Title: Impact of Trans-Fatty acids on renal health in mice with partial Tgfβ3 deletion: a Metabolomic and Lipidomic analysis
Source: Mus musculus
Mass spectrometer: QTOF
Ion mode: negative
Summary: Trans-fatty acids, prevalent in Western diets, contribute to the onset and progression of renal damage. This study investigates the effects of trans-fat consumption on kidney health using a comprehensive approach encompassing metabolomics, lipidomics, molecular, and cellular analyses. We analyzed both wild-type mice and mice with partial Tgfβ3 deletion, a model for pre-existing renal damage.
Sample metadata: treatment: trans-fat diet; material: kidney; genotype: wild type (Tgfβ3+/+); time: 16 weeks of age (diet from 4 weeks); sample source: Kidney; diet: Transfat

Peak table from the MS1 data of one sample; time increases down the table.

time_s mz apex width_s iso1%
28 151.889 1.2e3 6 -
30 196.970 8.4e2 6 -
35 154.990 1.5e3 7 -
36 160.977 2.1e3 6 -
36 150.915 1.4e3 6 -
36 266.970 9.3e2 9 -
37 262.859 3.2e3 4 -
37 263.866 3.2e3 4 -
37 132.959 2.9e3 6 -
37 152.896 2.8e3 5 -
37 117.000 2.6e3 5 -
37 130.889 2.6e3 4 -
37 144.943 2.5e3 6 -
37 236.952 2.2e3 6 -
37 288.936 2.1e3 4 -
37 90.904 2.0e3 6 -
37 94.917 1.8e3 4 -
37 176.950 1.7e3 13 -
37 521.773 1.7e3 4 -
37 305.860 1.6e3 5 -
37 172.868 1.6e3 4 -
37 236.967 1.5e3 7 -
37 275.905 1.4e3 5 -
37 118.943 1.4e3 6 -
37 322.884 1.4e3 5 -
37 522.771 1.2e3 6 -
37 208.915 1.2e3 4 -
37 215.866 1.2e3 4 -
37 162.932 9.6e2 5 -
37 270.865 9.4e2 9 -
38 160.989 3.1e3 6 -
38 295.994 2.8e3 6 -
38 413.004 2.7e3 5 -
38 608.040 2.0e3 6 -
38 680.059 1.8e3 6 -
38 369.012 1.7e3 6 -
38 86.954 1.6e3 4 -
38 311.962 1.5e3 4 -
38 296.993 1.5e3 6 -
38 70.999 1.5e3 4 -
38 306.860 1.4e3 4 -
38 57.962 1.3e3 4 -
38 292.980 1.2e3 6 -
38 57.952 1.2e3 6 -
38 368.006 1.2e3 6 -
39 104.929 2.4e3 6 -
39 666.006 1.3e3 4 -
39 120.940 1.0e3 21 -
39 395.982 9.9e2 4 -
39 181.977 9.0e2 7 -
39 260.916 8.8e2 4 -
40 131.083 2.4e3 4 -
40 297.900 1.7e3 3 -
41 145.098 3.0e3 4 -
42 394.054 2.6e3 4 -
43 241.960 2.9e3 5 -
43 260.998 2.4e3 6 -
43 327.029 2.2e3 7 -
43 95.013 2.1e3 7 -
43 487.026 1.6e3 8 -
43 389.054 1.2e3 4 -
44 379.085 3.1e3 6 -
44 79.957 2.6e3 5 -
44 85.029 2.2e3 7 -
44 208.984 1.8e3 7 -
44 377.018 1.8e3 5 -
44 317.900 1.5e3 6 -
44 96.921 1.2e3 4 -
44 120.012 1.2e3 11 -
45 485.086 3.2e3 5 -
45 108.901 3.0e3 6 -
45 146.081 2.8e3 9 -
45 631.138 2.8e3 4 -
45 253.050 2.7e3 8 -
45 506.124 2.4e3 4 -
45 294.038 2.3e3 6 -
45 110.899 2.3e3 5 -
45 336.060 2.2e3 6 -
45 455.042 2.0e3 5 -
45 523.040 2.0e3 5 -
45 252.992 1.8e3 6 -
46 638.212 2.6e3 5 -
46 144.871 2.1e3 7 -
46 439.069 2.1e3 4 -
46 524.177 1.7e3 6 -
46 385.139 1.7e3 6 -
46 324.094 1.5e3 9 -
46 279.088 1.4e3 5 -
46 239.018 1.3e3 8 -
46 146.868 1.2e3 5 -
47 128.876 3.2e3 13 -
47 168.872 3.2e3 5 -
47 617.174 3.2e3 7 -
47 181.838 3.0e3 6 -
47 471.151 2.9e3 6 -
47 344.112 2.8e3 6 -
47 247.064 2.7e3 5 -
47 189.869 2.5e3 4 -
47 389.133 2.5e3 7 -
47 217.884 2.4e3 5 -
47 288.876 2.3e3 6 -
47 156.892 2.0e3 7 -
47 436.007 1.9e3 7 -
47 151.895 1.8e3 6 -
47 594.147 1.7e3 6 -
47 347.993 1.6e3 5 -
47 145.862 1.4e3 4 -
47 281.923 1.2e3 5 -
47 195.050 1.1e3 19 -
47 434.002 1.1e3 5 -
48 291.902 3.2e3 7 -
48 202.878 3.1e3 5 -
48 275.908 3.0e3 4 -
48 237.080 3.0e3 5 -
48 290.873 2.7e3 6 -
48 332.016 2.3e3 5 -
48 362.934 2.0e3 5 -
48 242.981 2.0e3 5 -
48 183.879 2.0e3 4 -
48 354.064 1.8e3 14 -
48 397.903 1.8e3 4 -
48 399.901 1.8e3 6 -
48 146.983 1.7e3 8 -
48 202.859 1.5e3 6 -
48 271.834 1.5e3 7 -
48 134.895 1.3e3 4 -
48 570.173 1.2e3 5 -
48 193.856 1.1e3 5 -
48 150.906 1.1e3 7 -
48 257.938 1.0e3 5 -
48 307.120 9.4e2 7 -
48 129.055 9.0e2 11 -
49 274.917 3.1e3 5 -
49 173.081 2.7e3 4 -
49 171.102 2.4e3 6 -
49 376.066 2.3e3 8 -
49 182.059 2.1e3 9 -
49 125.097 2.1e3 6 -
49 439.942 1.9e3 5 -
49 207.069 1.9e3 6 -
49 361.929 1.9e3 5 -
49 114.024 1.4e3 10 -
49 157.844 1.3e3 7 -
49 107.049 1.2e3 8 -
49 428.059 9.7e2 11 -
49 888.936 8.8e2 48 -
49 745.956 8.7e2 29 -
50 180.917 2.3e3 8 -
50 126.936 2.1e3 6 -
50 118.899 2.0e3 8 -
50 437.946 1.8e3 8 -
50 201.113 1.5e3 8 -
50 1010.025 1.4e3 6 -
50 497.024 1.2e3 8 -
50 481.047 1.1e3 6 -
50 415.230 1.1e3 9 -
50 444.024 1.0e3 43 -
50 800.957 1.0e3 432 -
50 133.904 9.7e2 5 -
50 337.004 9.1e2 15 -
50 120.898 8.6e2 4 -
51 134.865 3.2e3 13 -
51 382.000 3.1e3 8 30
51 559.204 3.0e3 9 -
51 341.023 2.5e3 11 -
51 333.075 2.3e3 13 24
51 157.012 1.9e3 12 -
51 201.038 1.7e3 7 -
51 297.039 1.2e3 10 -
51 456.020 1.2e3 8 -
51 128.933 1.2e3 9 -
51 255.066 1.1e3 9 -
51 210.910 1.0e3 12 -
51 363.008 1.0e3 11 -
51 225.054 9.8e2 10 -
51 353.049 9.4e2 9 -
51 386.061 9.4e2 9 -
51 321.135 8.7e2 5 -
52 197.061 3.1e3 13 -
52 132.867 2.5e3 12 -
52 144.960 1.9e3 8 -
52 372.964 1.8e3 10 -
52 228.987 1.7e3 9 -
52 195.068 1.6e3 8 -
52 267.967 1.5e3 18 -
52 514.283 1.4e3 8 -
52 356.993 1.2e3 15 -
52 795.953 1.2e3 243 -
52 299.028 1.2e3 11 -
52 137.025 1.1e3 8 -
52 150.981 1.1e3 26 -
52 269.131 1.1e3 15 -
52 731.958 9.4e2 198 -
52 681.961 9.3e2 16 -
52 283.939 9.2e2 8 -
52 373.053 8.5e2 4 -
53 340.996 3.1e3 16 -
53 215.052 2.9e3 9 -
53 128.959 2.1e3 9 -
53 311.084 1.9e3 5 -
